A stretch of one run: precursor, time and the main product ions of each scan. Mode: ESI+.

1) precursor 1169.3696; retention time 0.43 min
293.100	100
294.101	11
585.190	13
586.191	5

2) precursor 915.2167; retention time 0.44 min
287.056	11
293.100	9
315.078	7
331.048	84
332.051	11
333.049	5
337.065	10
349.060	8
623.136	100
624.141	26
625.141	14

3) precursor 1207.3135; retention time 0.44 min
287.059	5
293.099	21
315.080	29
331.052	23
333.053	5
337.065	14
349.055	8
623.136	100
624.142	20
625.136	8
629.145	21
645.126	7
915.229	18
916.245	5

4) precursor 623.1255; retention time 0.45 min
225.052	10
251.035	5
254.928	5
287.057	18
329.958	6
331.049	100
332.052	9
349.057	14
350.063	5
351.956	5
455.987	11
477.991	12
540.007	25
558.021	8

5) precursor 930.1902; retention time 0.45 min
160.061	5
293.100	100
294.105	14
315.088	21
349.018	8
353.029	10
638.100	22
639.103	13
640.124	4
667.117	11
673.115	7

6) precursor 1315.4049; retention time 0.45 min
293.099	100
294.107	8
315.079	11
585.189	21
586.193	5
877.277	11
878.283	5
1169.366	4

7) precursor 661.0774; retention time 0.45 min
206.971	5
315.083	100
316.078	9
368.999	13
371.002	6
387.000	5
413.006	5
463.068	6
470.024	5
527.099	5
532.043	5
599.077	4
603.066	5
661.082	49

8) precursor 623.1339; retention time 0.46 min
225.054	6
243.064	9
287.056	21
305.067	9
331.048	100
332.047	16
349.055	22
393.973	7
413.986	5
455.992	8
477.986	7
540.007	24
558.014	11
623.136	42

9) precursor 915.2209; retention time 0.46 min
287.057	6
293.101	4
331.048	49
332.056	4
337.067	11
349.056	8
623.135	100
624.139	16
625.137	6

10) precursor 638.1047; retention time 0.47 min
132.066	28
134.045	7
160.062	34
161.063	8
206.248	7
247.099	26
293.031	6
293.100	100
294.076	9
294.107	17
295.026	6
295.104	10
359.043	7
638.107	5

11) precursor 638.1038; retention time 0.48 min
132.067	17
160.060	12
162.065	5
233.049	6
293.100	100
295.110	8
295.126	9
296.267	5
302.040	4
347.015	4

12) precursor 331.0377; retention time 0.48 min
155.004	15
177.032	19
194.018	21
199.078	17
225.057	34
227.052	17
243.068	100
251.033	17
259.065	22
269.040	26
279.086	47
287.057	80
305.067	91
306.078	36

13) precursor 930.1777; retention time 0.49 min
160.060	12
293.099	100
294.098	15
315.088	15
347.007	4
638.096	22

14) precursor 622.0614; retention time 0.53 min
228.912	6
245.939	8
269.938	5
287.058	23
305.063	8
331.047	100
331.949	7
332.050	11
349.055	22
393.973	6
475.990	6
477.981	7
540.008	19
558.015	8

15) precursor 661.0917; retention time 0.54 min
205.956	6
257.077	5
283.014	6
293.101	8
315.025	6
315.081	100
316.076	13
317.085	5
325.999	7
423.017	6
528.043	12
529.038	6
622.051	6
661.082	99

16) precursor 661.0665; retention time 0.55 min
158.061	6
279.994	6
293.100	10
315.047	7
315.082	100
316.091	8
337.067	8
368.008	8
368.993	6
369.049	8
571.073	13
601.687	6
617.086	8
622.020	8

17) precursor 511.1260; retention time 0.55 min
243.072	6
267.919	8
269.047	6
287.057	13
293.094	6
305.064	10
331.046	100
331.085	10
332.055	28
350.063	7
353.022	6
356.026	12
372.062	7
487.975	6

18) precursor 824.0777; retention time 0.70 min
203.057	64
315.050	8
315.081	34
316.087	9
317.079	10
318.086	13
644.012	100
645.042	12
660.090	12
661.081	12
663.071	13
697.598	9
722.002	9
733.057	13

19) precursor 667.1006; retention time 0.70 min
119.084	10
145.054	9
315.083	29
375.015	25
419.964	7
514.040	10
540.002	12
541.944	15
599.875	10
621.979	15
622.029	100
623.043	14
647.086	25
664.052	8

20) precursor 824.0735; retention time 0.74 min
199.082	4
203.056	75
204.057	20
315.085	21
316.080	5
370.095	7
403.942	4
479.139	4
519.006	5
550.518	5
587.032	5
644.009	100
645.008	11
738.499	4

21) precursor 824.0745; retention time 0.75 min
203.057	59
203.103	13
315.077	33
316.080	9
508.021	9
625.805	7
643.666	7
644.008	100
645.035	23
665.950	7
675.945	7
713.053	10
722.550	8
787.960	7

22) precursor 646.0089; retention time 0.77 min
351.019	4
353.032	13
360.992	6
375.008	9
424.878	4
481.906	4
493.191	4
607.999	5
643.938	7
644.012	100
646.014	8

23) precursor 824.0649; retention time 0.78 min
121.054	7
140.067	8
203.056	92
204.062	7
315.086	14
478.927	9
613.919	10
643.948	9
644.009	100
645.015	45
714.528	7
729.839	9
736.029	8
739.491	7

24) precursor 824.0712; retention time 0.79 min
203.053	59
210.057	8
263.718	9
315.079	11
482.923	9
552.519	9
558.884	10
565.054	12
635.962	10
644.012	100
645.015	10
646.024	8
707.471	11
737.979	11

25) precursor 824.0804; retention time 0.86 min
203.059	22
374.140	11
574.674	7
596.750	4
610.867	5
620.935	4
623.030	6
634.905	5
644.013	100
645.019	12
647.644	8
661.959	7
727.715	10
760.381	5

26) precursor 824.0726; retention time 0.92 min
203.059	42
326.887	7
473.880	9
610.869	9
634.300	9
638.384	9
644.010	100
645.022	15
649.433	9
659.409	10
665.889	8
667.917	7
683.036	12
700.451	9

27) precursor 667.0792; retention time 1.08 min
203.053	8
412.982	6
415.950	7
450.866	10
471.159	7
485.349	10
517.478	9
547.701	12
618.350	10
621.971	6
622.029	100
623.039	16
625.017	7
638.908	7

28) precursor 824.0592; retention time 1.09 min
132.987	8
203.055	84
204.060	16
218.922	9
502.940	13
581.791	6
640.420	7
644.009	100
645.022	11
676.878	8
684.856	10
709.881	9
723.761	6
745.832	10

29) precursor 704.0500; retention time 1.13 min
83.025	8
390.871	5
420.869	7
519.934	5
536.808	8
593.440	11
606.404	7
643.847	7
643.887	5
644.008	100
645.000	11

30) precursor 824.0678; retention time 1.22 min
83.022	7
203.059	27
204.059	15
318.820	8
328.946	8
614.035	6
621.232	6
622.016	6
644.010	100
644.968	5
645.017	11
685.049	12
690.278	7
746.999	9

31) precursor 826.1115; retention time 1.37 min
159.091	8
188.072	30
203.052	27
205.097	59
384.110	9
444.917	8
568.990	8
622.032	100
623.038	17
624.044	12
644.012	52
651.985	7
683.832	8
686.975	7

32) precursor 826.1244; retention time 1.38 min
91.106	9
188.075	53
203.055	33
205.098	24
331.959	10
547.008	9
619.908	14
622.029	100
623.034	27
624.011	11
624.874	11
644.014	58
780.851	12
787.063	11

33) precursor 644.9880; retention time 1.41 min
226.948	70
227.081	100
394.986	58
442.766	60
443.016	63
469.038	68
506.893	83
510.925	58
519.099	63
633.104	40

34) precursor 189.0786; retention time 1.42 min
88.976	5
118.066	19
142.065	7
143.078	5
144.083	14
146.062	100
147.066	10
148.073	5
165.009	4
170.060	12
189.075	19

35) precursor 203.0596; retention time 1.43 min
120.082	5
132.082	15
144.085	10
146.061	46
150.062	5
170.062	8
188.072	100
203.057	13

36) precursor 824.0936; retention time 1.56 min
146.993	10
149.190	8
203.056	56
525.870	8
576.815	6
643.845	9
644.010	100
670.771	6
689.948	7
691.858	5
703.255	15
742.855	7
753.793	5
763.018	7

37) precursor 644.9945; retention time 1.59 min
290.929	55
458.833	87
464.916	61
504.966	52
536.924	68
542.815	77
559.044	100

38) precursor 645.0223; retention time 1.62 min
334.888	39
434.743	22
541.989	28
606.929	49
645.014	100

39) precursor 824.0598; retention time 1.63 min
198.863	8
199.059	9
200.065	12
203.052	41
451.918	10
614.887	8
625.321	14
625.888	7
642.695	9
644.004	100
646.021	7
685.061	12
686.895	9
727.820	9

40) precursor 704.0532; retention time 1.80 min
86.096	7
148.937	7
189.010	7
278.892	5
476.811	5
518.784	10
524.812	4
551.029	11
596.309	8
600.784	6
644.008	100
645.007	34
646.003	6
679.829	6

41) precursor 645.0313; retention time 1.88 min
90.977	64
396.965	74
399.776	69
400.425	64
459.918	40
477.955	50
504.997	40
542.853	55
568.267	100
602.035	67
620.995	60

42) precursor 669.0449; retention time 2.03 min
129.103	22
236.070	7
292.107	7
326.150	7
420.859	8
482.262	7
558.014	7
606.529	7
621.879	7
622.028	100
623.023	7
641.949	8
644.313	7
651.009	9

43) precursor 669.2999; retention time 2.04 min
170.091	16
186.082	10
202.113	11
228.022	18
248.923	11
372.096	9
448.690	14
476.005	10
610.926	14
622.024	100
649.116	15
649.512	15
654.102	11
669.293	10

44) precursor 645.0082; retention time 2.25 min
140.068	68
203.056	100
390.807	40
409.983	40
444.992	36
447.718	64
447.916	43
460.947	49
512.760	72
620.885	70

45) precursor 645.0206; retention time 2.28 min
132.985	33
226.955	39
359.231	24
405.052	25
429.841	85
439.760	22
444.921	46
509.013	55
514.802	20
518.755	31
579.790	43
584.107	29
645.016	100

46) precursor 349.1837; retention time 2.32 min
185.090	9
207.146	5
220.878	8
287.203	6
305.120	10
306.183	10
311.944	6
349.185	100

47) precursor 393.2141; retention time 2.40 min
124.076	6
198.945	6
229.917	8
249.016	9
255.133	11
283.021	4
393.212	100

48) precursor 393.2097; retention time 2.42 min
187.108	6
255.100	5
297.367	6
305.156	6
328.894	7
336.913	8
340.912	8
369.013	7
384.775	8
393.210	100

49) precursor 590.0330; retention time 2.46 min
230.077	40
240.140	100
268.129	24
498.199	25
514.739	24
523.255	47
539.613	39
543.763	26
581.269	32
582.629	43
585.528	61
585.782	61
586.023	31
590.034	75

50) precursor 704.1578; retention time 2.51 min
138.054	20
144.066	18
167.034	27
168.065	41
186.071	34
197.048	24
201.124	28
204.086	59
274.093	100
292.100	24
520.291	22
607.995	20
644.013	52
645.008	24

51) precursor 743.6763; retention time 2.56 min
240.135	9
337.152	11
413.127	7
499.225	6
504.783	6
567.173	6
578.291	9
652.338	8
654.645	9
680.348	15
680.847	18
737.667	8
738.344	8
743.677	100

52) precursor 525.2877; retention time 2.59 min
253.860	11
281.013	8
318.911	7
337.016	7
358.889	8
361.016	14
368.940	9
402.961	10
407.400	10
428.910	10
433.835	12
462.913	7
464.004	5
525.289	100

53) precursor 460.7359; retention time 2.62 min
120.081	10
263.141	100
264.144	6
286.151	7
289.929	6
315.143	5
354.927	7
355.127	5
358.411	6
364.684	6
369.697	14
387.206	8
437.732	6
451.739	8

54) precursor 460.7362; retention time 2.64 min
254.166	8
255.729	7
263.141	100
264.144	8
307.667	8
320.666	27
329.681	11
350.170	9
355.190	8
358.379	10
375.179	9
378.695	16
452.863	7
460.734	31

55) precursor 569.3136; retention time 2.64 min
207.111	9
212.096	9
232.985	8
276.983	9
292.079	10
305.137	8
327.019	10
331.010	16
389.970	10
422.836	13
466.950	13
514.767	10
539.911	8
569.317	100

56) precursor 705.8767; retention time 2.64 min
173.131	18
195.091	10
201.119	10
227.156	11
292.109	15
386.209	9
424.222	9
479.375	9
555.859	13
568.829	12
608.507	9
644.004	100
645.003	25
703.884	15

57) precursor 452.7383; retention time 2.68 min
133.077	9
181.125	9
217.138	10
230.966	9
263.143	100
264.157	10
282.153	13
285.684	10
314.814	10
321.669	11
350.175	15
377.128	11
444.208	9
452.734	30

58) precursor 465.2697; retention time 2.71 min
117.067	7
165.036	8
249.167	9
268.121	6
289.063	7
330.836	6
335.867	6
336.180	6
353.015	8
362.988	6
375.994	7
417.005	6
446.312	8
465.267	100

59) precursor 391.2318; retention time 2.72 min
166.097	8
220.017	7
273.966	15
281.012	5
293.157	5
299.006	5
301.999	6
302.858	9
305.031	5
324.016	9
324.992	7
330.952	6
345.982	6
391.231	100

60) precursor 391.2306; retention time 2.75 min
162.973	7
195.941	5
275.758	7
308.932	8
316.998	5
336.958	7
344.179	11
352.029	7
369.677	16
391.232	100

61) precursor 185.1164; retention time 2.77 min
84.964	13
115.964	11
116.953	10
119.977	14
129.974	11
135.947	20
143.957	21
145.964	10
146.111	9
159.969	15
163.117	14
163.966	10
181.955	17
185.113	100

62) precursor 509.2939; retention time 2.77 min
154.981	9
191.870	10
212.100	9
308.113	10
332.866	11
336.847	9
338.319	10
349.033	10
389.022	9
391.980	10
408.855	9
495.274	10
506.523	10
509.294	100

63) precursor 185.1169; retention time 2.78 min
84.960	9
101.948	8
116.955	8
125.060	10
127.978	9
128.953	19
134.971	8
143.957	14
145.951	11
151.981	7
163.115	16
163.939	9
181.947	8
185.117	100

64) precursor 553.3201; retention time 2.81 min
138.059	15
267.126	10
281.780	9
293.821	11
301.212	10
312.881	9
323.997	11
359.240	8
432.862	10
447.402	14
492.296	8
505.966	13
547.802	11
553.320	100

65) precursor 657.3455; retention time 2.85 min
83.022	19
189.131	15
260.141	15
487.145	16
516.109	16
539.891	16
540.262	18
555.339	14
576.272	14
583.784	14
583.912	14
598.650	14
649.193	14
657.353	100

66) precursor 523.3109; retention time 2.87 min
84.045	5
205.049	5
245.156	10
285.193	6
311.161	9
316.386	9
326.067	10
343.089	6
344.078	6
393.867	5
397.733	9
520.117	21
521.116	14
523.309	100

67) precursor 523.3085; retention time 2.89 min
271.200	4
326.063	5
364.086	4
371.874	8
396.821	5
442.801	5
452.776	4
464.757	4
516.913	5
520.087	4
520.123	4
521.116	10
521.293	7
523.310	100

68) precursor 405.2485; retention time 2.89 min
157.933	6
267.123	7
281.786	7
285.949	13
308.804	9
311.885	10
341.371	13
344.266	10
356.903	11
395.793	9
405.248	100

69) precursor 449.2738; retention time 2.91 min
133.082	6
233.070	4
320.334	8
359.066	7
364.829	6
366.334	4
369.922	7
377.404	5
399.981	5
413.237	5
424.790	5
425.969	5
447.266	13
449.272	100

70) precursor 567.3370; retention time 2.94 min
101.072	10
185.114	11
212.984	9
221.123	7
244.838	7
295.094	11
308.861	9
339.868	8
389.223	10
431.815	8
471.070	10
548.022	8
565.271	10
567.336	100

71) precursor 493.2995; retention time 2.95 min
110.073	3
133.085	5
155.098	3
251.113	2
257.194	12
268.102	3
297.866	4
303.196	8
312.295	3
323.189	3
436.776	3
458.286	3
491.272	3
493.298	100

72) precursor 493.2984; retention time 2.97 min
227.141	2
239.183	11
245.160	3
257.195	7
285.185	5
303.196	22
320.137	3
321.115	2
321.207	8
360.772	3
401.255	3
406.817	3
449.997	3
493.299	100

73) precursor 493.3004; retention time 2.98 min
239.186	8
257.183	8
258.187	4
272.900	5
275.789	4
285.183	12
303.188	5
321.212	4
340.840	5
415.847	4
421.753	5
428.830	4
491.290	8
493.298	100

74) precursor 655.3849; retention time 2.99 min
212.838	6
237.076	8
242.075	7
246.044	7
344.908	6
412.805	7
421.212	6
479.248	9
607.249	9
607.579	6
619.329	9
621.920	11
653.379	10
655.387	100

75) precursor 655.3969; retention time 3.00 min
258.912	84
373.154	66
389.932	55
424.949	55
449.395	84
469.767	57
482.764	70
483.342	75
526.281	100
549.838	70
584.264	57
586.723	61
611.191	57
617.076	61

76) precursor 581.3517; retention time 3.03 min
164.113	4
185.036	4
380.367	4
398.824	4
424.907	4
443.833	4
444.458	4
446.901	4
465.207	4
465.697	4
476.163	4
514.887	4
579.341	7
581.354	100

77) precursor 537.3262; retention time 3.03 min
183.122	7
204.914	7
208.079	9
329.207	7
342.819	7
380.804	5
418.177	5
454.696	6
461.004	6
481.427	6
492.296	6
531.839	9
535.308	8
537.319	100

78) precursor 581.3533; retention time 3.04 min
265.166	2
283.110	2
414.199	2
430.174	2
435.200	2
441.834	2
446.962	2
480.133	4
493.851	2
508.235	2
519.332	2
520.029	2
522.664	2
581.355	100

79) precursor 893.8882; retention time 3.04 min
210.121	54
226.157	70
314.135	75
530.287	59
696.740	59
731.407	53
757.433	86
767.454	56
767.777	99
836.492	53
852.451	46
871.493	65
889.275	75
893.888	100

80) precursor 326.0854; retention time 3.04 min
123.114	18
174.907	16
184.888	18
222.070	17
257.058	27
261.821	17
264.106	23
285.034	18
285.061	38
290.105	33
291.120	100
306.076	18
309.071	22
324.099	18

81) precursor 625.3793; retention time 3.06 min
540.003	5
622.030	100
623.031	31
625.377	23

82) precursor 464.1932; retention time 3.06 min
203.071	31
204.076	19
259.986	12
288.158	100
289.168	29
290.156	13
304.006	12
335.849	17
367.083	14
402.036	15
449.811	13
451.991	12
461.273	16
464.200	85

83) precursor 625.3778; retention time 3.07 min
540.010	6
622.029	100
623.032	30
625.378	32

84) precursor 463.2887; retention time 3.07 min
188.918	6
248.081	4
288.165	24
289.137	5
289.163	18
323.797	4
341.987	4
365.289	4
368.816	4
373.897	7
405.243	5
421.159	7
426.029	5
463.288	100

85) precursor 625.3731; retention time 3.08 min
540.004	4
622.029	100
623.033	29
625.377	22

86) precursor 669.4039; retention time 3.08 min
130.061	7
135.122	6
257.192	6
273.178	6
318.125	6
388.341	5
434.134	7
459.180	6
567.847	6
592.775	7
608.661	6
622.028	33
667.112	6
669.403	100

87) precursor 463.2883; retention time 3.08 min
202.898	6
203.072	16
251.104	7
253.203	9
255.075	7
281.062	7
284.889	8
289.164	9
298.915	6
318.794	6
323.012	6
339.948	7
433.248	15
463.287	100

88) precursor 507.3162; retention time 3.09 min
132.991	7
253.167	7
266.838	9
275.160	5
294.848	6
333.246	10
358.846	6
364.917	7
385.146	7
401.731	10
405.034	9
441.358	9
451.539	7
507.318	100

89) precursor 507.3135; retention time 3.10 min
131.080	4
150.974	4
293.809	5
301.093	5
317.834	4
329.234	4
332.885	6
363.014	4
386.859	4
426.921	5
457.731	4
480.449	4
485.263	3
507.316	100

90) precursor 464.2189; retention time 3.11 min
210.119	3
237.102	2
297.124	18
298.127	9
314.137	3
318.175	3
332.186	5
336.837	2
344.121	3
404.216	3
444.663	3
447.168	3
447.243	3
464.219	100

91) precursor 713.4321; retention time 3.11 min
256.087	7
431.696	7
485.722	7
511.294	8
512.201	7
558.804	8
559.158	6
569.895	7
581.729	7
590.208	8
675.669	7
703.140	11
703.283	7
713.423	100

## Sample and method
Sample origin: Homo sapiens
Mass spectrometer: maXis
Preparation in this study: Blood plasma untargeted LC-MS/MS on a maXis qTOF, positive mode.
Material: blood plasma
Method: LC-MS/MS positive mode maXis
Time: 030 min after dosing
Treatment: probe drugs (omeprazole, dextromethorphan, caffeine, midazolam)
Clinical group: before antibiotics
Title: INN - Drug Metabolism Blood
